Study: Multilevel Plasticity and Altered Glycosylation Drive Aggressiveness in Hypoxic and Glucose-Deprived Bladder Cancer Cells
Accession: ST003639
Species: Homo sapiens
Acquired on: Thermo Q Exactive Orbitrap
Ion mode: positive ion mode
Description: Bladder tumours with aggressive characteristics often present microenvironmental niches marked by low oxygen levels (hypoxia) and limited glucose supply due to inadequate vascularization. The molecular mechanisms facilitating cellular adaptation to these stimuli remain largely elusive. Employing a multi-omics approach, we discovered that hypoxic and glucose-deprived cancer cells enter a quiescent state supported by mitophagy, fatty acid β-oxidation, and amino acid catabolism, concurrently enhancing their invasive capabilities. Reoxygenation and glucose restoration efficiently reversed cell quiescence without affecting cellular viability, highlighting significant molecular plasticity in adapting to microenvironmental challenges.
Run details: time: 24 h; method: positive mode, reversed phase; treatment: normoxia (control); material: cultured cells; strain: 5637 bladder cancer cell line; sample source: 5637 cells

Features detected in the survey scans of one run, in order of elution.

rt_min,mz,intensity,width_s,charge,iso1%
7.21,208.039,2.6e5,187,-,-
7.21,99.014,2.0e5,16,-,-
7.21,116.053,7.6e4,17,-,-
7.21,408.257,6.6e4,18,-,-
7.21,204.000,5.5e4,25,-,-
7.24,311.946,2.7e5,174,-,-
7.24,135.980,1.7e5,6,-,-
7.24,324.217,5.0e4,15,-,-
7.26,120.528,1.2e5,43,-,-
7.26,90.092,9.1e4,189,-,-
7.28,154.486,8.3e4,13,-,-
7.28,115.958,7.9e4,171,-,-
7.28,229.227,6.3e4,6,-,-
7.28,166.065,6.2e4,103,-,-
7.28,140.115,5.3e4,15,-,-
7.30,161.132,2.5e5,26,-,-
7.30,331.248,2.0e5,9,-,-
7.30,371.240,1.8e5,9,-,-
7.30,254.211,1.2e5,12,-,-
7.30,90.009,1.2e5,25,-,-
7.30,275.141,1.1e5,9,-,-
7.30,159.117,6.8e4,48,-,-
7.30,109.085,4.7e4,17,-,-
7.32,201.164,3.3e5,12,-,-
7.32,526.293,1.1e5,8,-,-
7.32,178.159,9.3e4,13,-,-
7.32,282.623,6.0e4,5,-,-
7.32,83.086,4.1e4,12,-,-
7.34,502.293,1.9e5,6,-,-
7.34,140.021,1.0e5,138,-,-
7.34,238.943,8.0e4,136,-,-
7.34,145.101,6.0e4,9,-,-
7.34,176.135,5.2e4,43,-,-
7.37,354.285,1.7e5,8,-,-
7.37,408.293,1.2e5,6,-,-
7.37,295.152,1.1e5,9,-,-
7.37,568.339,9.8e4,5,-,-
7.37,290.196,9.8e4,6,-,-
7.37,171.102,5.1e4,6,-,-
7.37,170.154,4.4e4,13,-,-
7.39,309.126,3.1e5,9,-,-
7.39,293.153,2.7e5,9,-,-
7.39,273.169,2.4e5,8,-,-
7.39,136.017,1.6e5,58,-,-
7.39,223.064,1.5e5,8,-,-
7.39,308.129,1.5e5,10,-,-
7.39,252.127,1.4e5,6,-,-
7.39,544.340,1.1e5,8,-,-
7.39,277.176,9.7e4,5,-,-
7.39,250.129,9.2e4,6,-,-
7.39,270.623,8.8e4,5,-,-
7.39,98.516,8.4e4,80,-,-
7.39,371.766,7.5e4,14,-,-
7.41,134.063,1.0e5,87,-,-
7.41,520.340,8.1e4,14,-,-
7.41,558.152,5.3e4,5,-,-
7.43,184.986,1.8e5,201,-,-
7.43,201.204,6.4e4,12,-,-
7.45,393.740,1.1e5,98,-,-
7.45,466.329,9.2e4,9,-,-
7.45,204.000,6.2e4,17,-,-
7.45,284.222,6.1e4,6,-,-
7.45,188.143,6.0e4,79,-,-
7.45,175.112,4.7e4,23,-,-
7.47,253.180,2.9e5,9,-,-
7.50,277.237,2.5e5,9,-,-
7.50,294.264,2.0e5,8,-,-
7.50,103.956,6.7e4,10,-,-
7.50,233.211,5.9e4,5,-,-
7.50,130.043,5.3e4,27,-,-
7.52,374.363,2.2e5,9,-,-
7.52,407.756,1.1e5,115,-,-
7.52,143.049,7.4e4,18,-,-
7.52,324.217,6.8e4,70,-,-
7.52,392.288,5.7e4,18,-,-
7.52,90.508,5.5e4,10,-,-
7.52,81.054,5.3e4,67,-,-
7.52,164.115,4.0e4,5,-,-
7.54,368.352,3.4e5,10,1,24
7.54,415.212,1.3e5,8,-,-
7.54,281.165,6.2e4,52,-,-
7.54,91.025,6.1e4,27,-,-
7.54,114.498,5.5e4,10,-,-
7.54,170.154,5.3e4,41,-,-
7.54,90.075,4.6e4,9,-,-
7.56,288.160,1.2e5,6,-,-
7.56,219.196,9.3e4,5,-,-
7.56,453.167,8.1e4,13,-,-
7.56,195.020,7.6e4,156,-,-
7.56,251.126,6.0e4,10,-,-
7.56,102.038,5.7e4,16,-,-
7.56,407.258,5.4e4,13,-,-
7.56,154.123,4.8e4,16,-,-
7.58,267.647,1.2e5,6,-,-
7.58,180.044,8.5e4,145,-,-
7.58,508.340,6.3e4,5,-,-
7.60,199.999,8.6e4,125,-,-
7.60,138.063,8.4e4,187,-,-
7.60,356.352,6.8e4,7,-,-
7.60,296.146,6.6e4,5,-,-
